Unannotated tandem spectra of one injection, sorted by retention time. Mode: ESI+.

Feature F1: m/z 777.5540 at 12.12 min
447.2977 100 / 117.0967 96 / 175.1376 94 / 431.2807 89 / 489.3248 86 / 518.3457 84 / 157.1276 82 / 496.3334 81 / 438.2923 79 / 467.3126 78 / 460.3048 74 / 409.2705 74 / 525.3516 73 / 679.4598 72 / 723.4871 72 / 737.5013 72 / 547.3676 71 / 491.3181 68 / 621.4186 68 / 99.0878 60 / 402.2630 60 / 389.2538 59 / 665.4435 57 / 233.1810 57 / 433.2797 56 / 563.3794 56 / 438.7925 56 / 467.8140 56 / 607.4032 55 / 380.2514 54 / 186.1294 53 / 431.7828 52 / 505.3368 52 / 605.4073 50 / 375.2378 50 / 576.3840 48

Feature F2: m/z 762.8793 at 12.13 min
759.8577 100 / 760.1934 73 / 759.5234 70 / 760.5262 42 / 438.2909 41 / 117.0971 40 / 744.8482 38 / 467.3120 36 / 447.2948 35 / 505.3366 34 / 679.4614 34 / 745.1802 33 / 175.1385 30 / 621.4205 30 / 389.2528 29 / 737.5041 29 / 496.3346 28 / 525.3555 28 / 409.2723 27 / 563.3802 26 / 525.8541 23 / 554.3722 22 / 467.8137 21 / 583.3948 21 / 380.2512 21 / 745.5139 21 / 233.1782 17 / 496.8317 17 / 186.1291 16 / 438.7952 15 / 157.1290 15 / 554.8792 14 / 612.4185 13 / 115.0821 13 / 760.8594 13 / 215.1505 13

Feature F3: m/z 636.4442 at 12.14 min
525.3554 100 / 554.3780 91 / 467.3146 88 / 409.2711 87 / 496.3353 87 / 633.9306 82 / 439.2910 82 / 117.0974 77 / 555.3649 76 / 496.8302 73 / 313.2006 65 / 380.2514 62 / 554.8768 62 / 389.2527 61 / 583.4004 61 / 175.1387 59 / 438.2919 58 / 613.4013 58 / 634.4310 58 / 417.2673 57 / 634.1830 56 / 583.8919 56 / 391.2319 52 / 226.9541 51 / 623.3970 51 / 526.3454 51 / 497.3293 51 / 468.3004 47 / 612.4034 46 / 401.2584 45 / 431.2786 45 / 453.2963 44 / 87.0529 44

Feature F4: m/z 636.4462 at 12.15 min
409.2701 100 / 525.3533 88 / 438.2915 80 / 438.7908 77 / 496.3304 77 / 467.3102 67 / 621.4129 67 / 175.1373 65 / 233.1789 63 / 226.9553 60 / 634.4368 60 / 447.2960 58 / 612.9119 56 / 402.2683 55 / 554.8730 53 / 505.3403 53 / 612.4170 51 / 526.8444 51 / 439.2797 49 / 554.3700 49 / 467.8104 48 / 117.0955 48 / 158.9716 48 / 496.8317 46 / 518.3464 46 / 563.3842 46 / 489.3261 43 / 555.3645 42 / 380.7451 41 / 380.2515 41 / 583.3987 41 / 468.3029 40 / 410.2635 40 / 511.3379 40

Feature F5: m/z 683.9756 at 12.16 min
681.9598 100 / 681.4583 97 / 681.7054 85 / 680.7178 63 / 680.9671 45 / 117.0961 44 / 682.2096 35 / 681.2234 34 / 680.4691 30 / 555.3629 26 / 682.4538 25 / 533.3514 24 / 612.4113 24 / 679.4603 23 / 504.3329 23 / 447.2910 23 / 446.2963 22 / 505.3390 20 / 409.2709 20 / 467.3110 20 / 569.3795 19 / 175.1407 19 / 380.2487 19 / 99.0860 19 / 540.3547 18 / 359.2269 18 / 482.3128 18 / 417.2670 17 / 555.8583 16 / 410.2607 16 / 511.3344 16 / 620.9207 16 / 526.8387 16 / 475.3107 16 / 186.1289 15 / 137.1130 15

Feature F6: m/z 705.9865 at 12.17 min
704.4703 100 / 702.4842 95 / 117.0953 78 / 703.9806 77 / 685.4730 74 / 703.7306 71 / 703.4828 70 / 99.0872 67 / 175.1385 65 / 702.9793 63 / 157.1287 62 / 612.4178 58 / 685.9687 57 / 540.3699 53 / 525.3591 52 / 389.2487 50 / 177.1165 50 / 453.2934 48 / 496.3356 48 / 526.8385 48 / 526.3560 48 / 446.2864 48 / 410.2677 47 / 475.3091 47 / 585.3835 46 / 133.0895 44 / 438.2919 43 / 380.2495 43 / 694.4393 42 / 467.3123 42 / 679.4579 42 / 650.9357 38 / 233.1811 38

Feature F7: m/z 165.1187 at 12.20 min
107.0667 100 / 124.0922 63 / 148.0937 14 / 83.0686 7 / 66.0429 7 / 125.0786 6 / 66.0346 6 / 108.0699 5

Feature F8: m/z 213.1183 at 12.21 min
213.1165 100 / 173.0986 14 / 146.0895 4 / 145.0841 4 / 131.0654 4

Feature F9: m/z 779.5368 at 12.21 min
779.5387 100 / 117.0968 8 / 460.3051 8 / 496.3314 8 / 467.3134 7 / 438.2929 7 / 409.2694 6 / 373.2405 6 / 547.3694 6 / 679.4615 6 / 157.1285 6 / 431.2810 6 / 380.2479 6 / 525.3555 6 / 563.3792 5 / 438.7930 5 / 467.8141 5 / 489.3266 5 / 554.3737 5 / 447.2940 5 / 518.3448 5 / 776.7694 5 / 186.1293 5 / 99.0858 5 / 737.5068 4 / 665.4438 4 / 723.4940 4 / 233.1783 4 / 518.8496 4 / 402.2591 4 / 389.2539 4 / 175.1364 4 / 179.1231 4 / 433.2776 4 / 605.4141 4 / 489.8172 4

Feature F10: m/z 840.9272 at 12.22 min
117.0967 100 / 496.3344 69 / 467.3099 65 / 525.3507 56 / 175.1380 54 / 389.2524 52 / 505.3328 51 / 621.4214 49 / 795.5377 49 / 157.1284 48 / 409.2700 47 / 233.1791 45 / 447.2996 44 / 737.5101 43 / 380.2486 39 / 837.9074 38 / 115.0820 35 / 612.4050 35 / 438.2930 34 / 87.0506 33 / 555.3615 32 / 496.8334 30 / 739.4825 30 / 351.2253 29 / 793.5385 29 / 583.8997 29 / 837.5685 28 / 554.3658 28 / 583.3868 28 / 525.8563 27 / 524.3505 26 / 679.4551 25 / 186.1263 25 / 409.7762 24 / 99.0843 24 / 410.2621 24

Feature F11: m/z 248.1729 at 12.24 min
124.0924 100 / 148.0923 26 / 107.0671 12 / 125.0960 12 / 83.0672 5 / 165.1168 4 / 189.1196 3

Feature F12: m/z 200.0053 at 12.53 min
176.9893 100 / 158.9786 47 / 194.9991 38 / 174.9941 31 / 140.9680 15 / 156.9819 9 / 200.0066 6 / 138.9746 6 / 84.9681 5 / 120.9610 4 / 107.0003 3 / 122.9599 3 / 125.0113 3 / 168.9756 3 / 159.9778 3 / 132.9725 3 / 150.9637 3 / 168.9311 2 / 178.9893 2 / 153.9675 2

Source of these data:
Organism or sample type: Mus musculus
MS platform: impact
Run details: material: feces; extract: 50% methanol; health: Chagas disease (infected); infection phase: post; time: day 14 post-infection; method: LC-MS C18 positive ESI, maXis Impact; latitude and longitude as deposited: 32.84 N, 117.26 W; treatment: Trypanosoma cruzi infection (CL+Luc)
